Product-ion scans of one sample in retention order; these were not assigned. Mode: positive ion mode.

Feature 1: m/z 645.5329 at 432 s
520.505 100
502.493 95
264.253 88
343.184 83
521.508 50
503.498 35
280.248 33
518.490 32
643.433 28
500.477 27
361.194 22
344.188 19
265.255 17
522.519 16
341.199 15
262.237 14
501.486 10
519.490 10
504.499 10
281.255 9
642.424 8
362.199 6
339.179 6
627.524 6
93.034 5
123.088 5
342.202 4
327.214 4
297.172 4
95.051 4
642.551 4
523.534 4
325.208 4
121.072 4
256.254 4
147.092 3

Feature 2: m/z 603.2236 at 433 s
603.223 100
527.204 84
499.208 79
498.201 76
500.214 38
528.207 34
529.185 19
526.197 14
544.207 13
501.220 12
543.203 10
483.212 9
525.196 8
545.212 7
482.207 7
516.210 7
601.389 7
548.204 7
520.209 6
484.183 6
521.210 5
444.226 5
530.189 5
497.189 5
559.229 5
488.216 4
484.217 4
472.224 4
483.174 4
485.196 4
547.230 3
515.233 3
531.201 3
471.207 3
502.228 3
157.075 3

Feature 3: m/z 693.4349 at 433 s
343.214 100
691.418 37
355.178 26
693.430 22
344.219 22
357.194 22
373.191 13
690.411 13
359.209 12
317.161 9
358.199 8
341.196 7
356.178 7
387.166 6
286.141 6
371.175 6
391.198 5
325.201 4
374.195 4
375.204 4
389.183 4
345.224 3
345.195 3
360.215 3
342.202 3
329.196 3
327.184 3
673.411 3
339.179 3
327.210 2
388.169 2
341.163 2
315.145 2
148.024 2
372.178 2
231.118 2

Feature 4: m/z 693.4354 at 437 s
355.178 100
343.214 83
691.419 72
357.193 67
693.436 35
317.160 33
690.405 31
344.217 28
359.210 26
356.184 22
373.188 22
358.195 18
341.197 15
371.175 14
387.169 14
191.049 11
339.178 9
391.194 8
389.176 8
374.192 8
372.174 7
360.218 7
315.178 7
286.137 7
337.167 6
331.250 6
318.163 6
329.195 6
342.205 6
119.057 6
375.207 6
390.187 6
341.161 6
189.065 5
325.206 5
163.084 5

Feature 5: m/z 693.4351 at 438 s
355.178 100
357.194 90
691.421 65
317.160 64
343.212 50
693.431 37
356.182 37
359.208 25
358.198 24
373.191 19
690.407 18
339.183 17
344.216 16
360.213 15
371.175 14
387.169 13
318.165 13
343.176 12
191.045 12
273.130 12
341.197 12
340.187 10
481.288 8
345.197 8
359.176 8
337.168 8
301.163 7
372.178 7
286.138 7
327.180 7
361.224 7
389.185 7
177.066 7
235.112 7
341.161 7
375.200 7

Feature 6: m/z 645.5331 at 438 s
502.494 100
520.505 88
264.253 77
521.509 42
503.499 38
280.250 36
643.427 30
518.490 27
500.481 27
265.256 20
341.198 17
522.518 17
262.238 16
519.493 14
642.427 12
501.484 9
642.513 7
119.055 6
325.204 6
256.248 6
121.071 6
504.502 5
126.003 5
282.264 5
97.068 5
342.204 5
247.223 5
523.519 5
281.251 4
109.068 4
355.181 4
93.036 4
327.209 4
339.183 4
143.059 4
263.241 4

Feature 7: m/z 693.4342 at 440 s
355.177 100
691.420 84
357.192 62
317.162 48
343.214 42
693.438 39
690.410 32
359.210 31
356.182 28
373.189 27
371.177 22
341.198 17
360.216 16
358.198 16
339.183 15
389.187 15
344.215 12
375.202 12
673.410 11
318.164 10
391.202 10
342.202 10
372.177 9
374.197 9
387.175 8
121.073 8
231.116 8
345.231 7
690.499 7
259.114 7
345.189 7
189.066 6
361.230 6
340.185 6
315.178 6
273.128 6

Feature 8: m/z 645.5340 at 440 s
520.505 100
502.494 90
264.253 73
521.508 39
518.491 36
280.250 34
503.497 33
643.430 33
500.481 28
262.239 21
265.256 17
341.199 15
522.518 15
642.416 11
519.498 10
501.483 9
325.201 9
627.521 8
339.181 7
263.242 7
121.073 6
135.088 6
642.511 6
281.256 6
256.245 5
504.497 5
282.264 5
107.055 5
327.211 4
343.174 4
355.180 4
133.072 4
109.068 4
642.557 4
95.051 3
149.106 3

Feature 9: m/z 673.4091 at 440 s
671.396 100
673.409 80
355.179 74
357.193 50
371.175 36
339.183 30
356.185 28
373.189 23
341.198 22
359.210 20
358.198 15
670.380 12
353.161 11
653.398 8
342.202 7
343.179 7
174.043 7
340.188 6
327.179 6
341.163 6
546.519 6
257.133 5
327.145 5
325.193 5
548.534 5
343.214 5
262.241 5
655.406 5
119.055 5
323.188 5
329.164 5
372.176 5
131.019 5
325.162 4
369.159 4
283.154 4

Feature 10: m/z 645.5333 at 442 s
520.505 100
502.495 97
264.253 78
521.508 42
280.249 41
503.497 40
643.434 39
518.490 36
500.479 30
262.235 21
522.517 20
265.257 16
341.199 15
519.493 11
501.481 11
325.202 10
627.521 8
523.524 7
95.053 7
504.499 7
281.250 7
256.249 7
327.216 6
135.090 5
119.056 4
93.036 4
81.034 4
642.415 4
133.073 4
342.202 4
109.071 3
355.173 3
121.072 3
282.263 3
126.004 3
313.165 3

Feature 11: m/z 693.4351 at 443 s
691.417 100
355.177 73
690.409 66
357.194 47
343.214 47
317.158 43
373.190 37
693.428 37
359.210 34
356.182 27
339.183 23
387.168 21
341.198 18
358.198 17
374.193 15
371.172 14
375.199 14
389.186 11
344.218 11
372.177 11
175.087 10
318.163 10
340.187 10
603.321 9
673.404 9
256.175 8
391.200 8
325.167 7
285.171 7
161.068 7
315.177 7
329.190 7
273.132 6
674.426 6
337.172 6
505.423 6

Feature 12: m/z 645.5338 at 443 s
520.506 100
502.494 96
264.253 68
643.428 55
521.509 40
280.250 39
503.497 32
518.488 31
500.480 27
262.237 22
522.518 18
341.197 15
265.255 12
519.494 12
501.481 11
642.423 9
281.252 8
263.239 7
523.524 7
121.070 6
504.500 6
95.053 5
282.263 5
109.070 4
327.214 4
177.066 4
107.054 4
325.200 4
133.073 3
256.246 3
159.056 3
247.226 3
161.070 3
251.162 3
93.035 3
628.526 3

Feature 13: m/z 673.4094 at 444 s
355.178 100
673.407 93
671.396 52
357.196 45
356.182 34
341.197 26
339.184 25
371.174 22
373.191 18
340.187 14
359.211 13
358.197 10
343.175 9
670.388 9
343.215 8
327.181 8
372.178 7
353.162 6
311.148 5
342.205 5
257.136 5
204.056 5
374.193 5
338.174 5
327.145 5
385.153 4
387.168 4
175.050 4
313.165 4
341.166 4
325.165 4
173.033 4
546.522 4
262.241 4
548.535 4
325.201 4

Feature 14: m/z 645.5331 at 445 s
520.505 100
502.495 93
264.252 76
503.497 42
280.248 38
521.511 35
518.490 34
643.426 27
500.479 25
522.515 21
341.199 21
262.236 18
265.256 16
642.418 12
501.478 12
281.253 11
519.494 10
504.504 8
256.247 8
355.182 7
523.527 6
357.194 6
337.164 6
325.202 6
327.216 5
263.243 5
83.050 5
627.519 5
339.182 4
121.071 4
97.068 4
107.052 4
297.167 4
109.069 4
326.208 4
149.104 4

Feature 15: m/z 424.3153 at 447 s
424.315 100
360.314 15
136.045 6
150.062 5
361.318 4
220.148 3
178.098 3
409.292 2
206.131 2
248.181 1
346.298 1
290.233 1
109.019 1
137.051 1
410.295 1
151.068 1
276.215 1

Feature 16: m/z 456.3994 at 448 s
456.399 100
84.993 62
397.323 15
144.076 11
398.327 4
85.996 4
295.285 4
392.803 2
393.309 2
313.302 1

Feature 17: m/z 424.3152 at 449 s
424.315 100
360.314 15
136.045 7
150.063 5
361.317 3
220.148 3
409.292 3
178.097 3
206.132 2
346.298 2
248.182 2
290.232 1
109.017 1
137.052 1
422.297 1
276.216 1
410.294 1
221.152 1
151.068 1

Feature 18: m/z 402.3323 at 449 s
338.331 100
339.334 20
108.016 11
340.337 3

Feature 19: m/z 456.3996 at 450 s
456.399 100
84.993 62
397.324 13
144.075 11
398.328 5
295.284 3
85.997 3
95.051 2
313.296 2

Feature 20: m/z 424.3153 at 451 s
424.315 100
360.313 13
136.046 10
150.062 6
220.148 4
409.289 3
361.316 3
206.131 3
178.098 3
248.182 2
367.180 2
410.303 1
346.298 1
137.049 1
108.009 1
109.016 1
168.077 1
207.135 1
234.161 1
290.236 1
362.314 1
179.120 1
122.030 1
159.091 1
204.099 1
422.301 1
187.126 1
79.016 1
239.166 1
221.147 1
199.125 1
149.077 1
343.243 1
355.218 1

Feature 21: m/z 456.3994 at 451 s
456.399 100
84.993 76
397.323 17
144.076 8
398.328 5
295.288 3
85.997 3

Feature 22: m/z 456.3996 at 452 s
456.398 100
84.993 65
397.324 11
144.076 8
85.997 4
398.330 3
295.290 3
145.075 2
399.331 2
307.144 2
453.336 2
119.055 1
454.417 1
454.335 1

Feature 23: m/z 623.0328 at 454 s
623.032 100
540.004 86
477.984 32
558.015 29
393.963 20
475.989 20
455.982 15
413.970 12
541.008 11
415.966 10
331.943 9
351.951 8
621.389 7
339.276 5
333.937 5
457.980 5
478.981 4
289.930 4
291.922 4
353.946 4
269.922 4

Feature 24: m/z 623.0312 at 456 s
623.031 100
540.004 84
558.015 25
477.985 25
393.961 16
455.982 16
475.990 14
415.965 12
331.943 9
413.968 8
541.006 8
289.927 5
351.948 5
559.018 4
621.390 4
269.920 4

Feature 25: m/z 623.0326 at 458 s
623.031 100
540.003 86
477.985 31
558.015 29
393.962 17
475.988 16
455.980 14
415.965 10
541.006 8
331.940 8
413.972 8
351.950 6
457.980 6
289.932 4
621.390 4
373.956 4
395.960 4
478.976 4

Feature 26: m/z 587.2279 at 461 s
587.228 100
543.235 15
527.205 12
511.210 12
483.215 11
484.221 8
512.213 5
544.242 5
482.202 5
455.216 5
528.207 4
485.225 4
456.225 3
513.221 3
500.215 3
545.245 3
481.193 3
585.379 2
499.209 2
529.214 2
301.197 2
487.214 2
496.186 2
355.176 2
501.222 1
584.506 1
457.229 1
585.514 1
165.067 1
357.194 1
486.231 1
95.051 1
295.182 1
558.015 1
509.191 1
514.232 1

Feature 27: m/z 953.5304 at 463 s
953.531 100
651.302 9
639.400 5
705.354 5
184.049 4
355.178 4
390.023 4
951.573 3
337.168 3
339.186 3
121.070 3
215.133 2
652.310 2
617.382 2
582.537 2
950.625 2
325.197 2
949.535 2
356.180 2
643.440 2
655.390 2
706.348 2
725.457 2
641.425 2
640.398 2
792.513 2
639.345 1
241.095 1
623.414 1
196.801 1
491.432 1
371.177 1
301.191 1
357.173 1
653.301 1
657.403 1

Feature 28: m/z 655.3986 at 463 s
655.397 100
338.171 30
325.166 27
341.197 22
355.179 22
340.190 21
337.166 19
145.035 18
339.181 17
270.143 10
231.081 9
311.185 7
297.169 7
356.183 7
243.081 7
188.059 6
326.168 6
283.152 5
342.200 5
373.190 5
653.388 4
357.192 4
175.087 4
174.041 3
371.171 2
244.085 2
271.149 2
323.187 2
269.137 2
343.205 2
146.041 2
147.014 2
163.049 2
372.178 2
516.508 2
312.192 2

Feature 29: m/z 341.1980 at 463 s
341.197 100
331.199 10
339.187 9
285.202 8
95.015 8
93.034 7
105.038 7
175.088 7
159.092 6
135.087 6
171.097 6
169.077 6
149.071 5
157.077 5
225.145 5
159.054 5
177.143 5
109.032 5
133.072 5
227.124 4
211.126 4
175.127 4
109.068 4
123.090 4
147.053 4
161.107 4
213.144 4
121.073 4
119.054 3
181.966 3
131.060 3
289.148 3
158.084 3
176.976 3
189.140 3

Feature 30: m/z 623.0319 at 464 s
623.032 100
540.004 91
477.985 35
558.014 27
475.990 20
393.964 18
455.983 17
413.971 13
331.942 10
415.965 9
541.005 9
351.950 7
289.928 5

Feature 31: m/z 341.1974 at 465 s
341.198 100
145.074 12
285.208 11
177.140 11
121.071 10
133.073 10
143.059 9
159.095 8
135.088 7
171.091 7
296.285 7
149.069 7
175.123 6
187.128 6
339.213 5
339.178 5
173.074 5
131.058 5
81.034 5
300.214 5
95.015 5
227.158 5
161.076 5
121.033 4
119.060 4
95.051 4
183.094 4
193.079 4
141.042 4
185.112 4
107.051 4
267.193 4
173.105 4
128.083 4
105.038 4
169.075 4

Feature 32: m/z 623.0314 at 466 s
623.032 100
540.003 83
477.986 29
558.014 25
475.989 23
393.963 17
455.983 15
413.970 11
415.964 11
541.009 9
331.943 8
457.979 6
351.950 6
289.928 6
478.987 4
290.913 4

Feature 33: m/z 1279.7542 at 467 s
337.167 100
651.366 58
652.369 26
338.170 21
653.371 7
355.177 6
339.173 3

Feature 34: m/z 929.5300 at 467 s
929.529 100
566.545 9
653.315 8
337.166 6
679.333 5
184.052 5
927.603 5
680.335 3
121.071 2
767.480 2
651.364 2
241.178 2
654.318 2
926.717 2
368.045 2
491.255 2
927.724 2
926.578 1
201.141 1
567.553 1
652.381 1
768.489 1
927.668 1
333.156 1
226.935 1
333.230 1
451.248 1
853.547 1
667.601 1
185.052 1
423.224 1
586.445 1
119.054 1
171.093 1
338.172 1
908.605 1

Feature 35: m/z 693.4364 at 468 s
357.194 100
355.178 82
317.158 31
356.182 26
691.422 23
358.197 22
339.182 18
693.433 16
191.047 12
359.207 9
373.188 9
690.416 8
340.187 7
341.192 7
563.299 7
325.166 7
371.175 6
523.261 6
387.171 6
318.163 5
345.193 5
525.317 5
481.292 5
377.222 5
361.224 4
273.130 4
389.188 4
343.210 4
327.183 4
191.083 4
438.264 4
360.218 4
645.416 4
189.066 4
327.216 4
243.118 4

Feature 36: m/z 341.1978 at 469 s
341.198 100
177.140 18
339.218 17
339.183 16
183.093 13
121.075 12
157.074 10
149.069 10
173.109 10
135.052 10
119.054 9
145.072 9
169.080 9
144.064 8
107.052 8
81.036 7
163.122 7
93.039 7
284.279 7
149.103 6
155.059 6
95.052 6
159.088 6
202.110 6
213.105 6
147.089 6
105.036 5
161.104 5
185.107 5
161.069 5
300.216 5
227.127 5

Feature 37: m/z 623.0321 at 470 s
623.032 100
540.004 79
477.984 29
558.014 26
455.983 16
393.962 14
475.989 14
331.942 10
413.969 9
415.966 9
541.007 8
355.180 7
351.952 6
457.979 5
478.984 4
289.929 4

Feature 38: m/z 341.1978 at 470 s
341.197 100
339.183 16
285.206 14
119.055 13
171.094 12
267.190 11
159.093 10
159.053 10
145.075 9
123.085 9
131.057 8
133.073 8
147.095 7
161.072 7
93.033 7
157.075 7
255.123 7
109.031 7
339.221 6
223.138 6
149.067 6
83.051 6
184.984 6
163.953 6
109.068 6
129.041 5
150.070 5
149.105 5
227.125 5

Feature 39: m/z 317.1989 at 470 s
161.071 100
119.054 93
145.074 90
105.037 87
133.073 72
107.053 62
131.057 60
175.088 59
121.071 51
159.091 51
173.109 48
179.083 43
177.068 43
147.091 41
157.075 40
147.053 38
91.019 38
149.070 38
163.086 37
171.091 37
109.070 36
135.052 35
121.034 33
169.077 32
183.094 31
143.057 31
81.035 30
93.037 30
109.032 30
95.015 29
117.039 28
189.105 28
173.074 25
185.109 25
165.067 25
95.053 25

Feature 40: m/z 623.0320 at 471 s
623.031 100
540.004 93
477.984 34
558.014 28
393.963 20
455.982 20
475.989 20
413.969 13
415.965 12
331.943 11
541.009 10
289.929 6
351.951 6
457.974 5
353.946 5
333.937 5
559.018 4
621.391 4
309.939 4
290.914 4
478.982 4
395.958 4
291.925 4

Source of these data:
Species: Sarcophyton glaucum
MS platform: maXis
Study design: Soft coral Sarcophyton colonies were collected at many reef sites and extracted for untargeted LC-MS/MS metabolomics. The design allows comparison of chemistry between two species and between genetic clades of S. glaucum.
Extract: dichloromethane-methanol (1:1)
Method: C18 reverse phase, ESI positive, maXis
Latitude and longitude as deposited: 7.21 N, 134.38 E
Material: soft coral tissue, dried
Genotype: clade D
Data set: Sarcophyton coral samples from Palau
Repository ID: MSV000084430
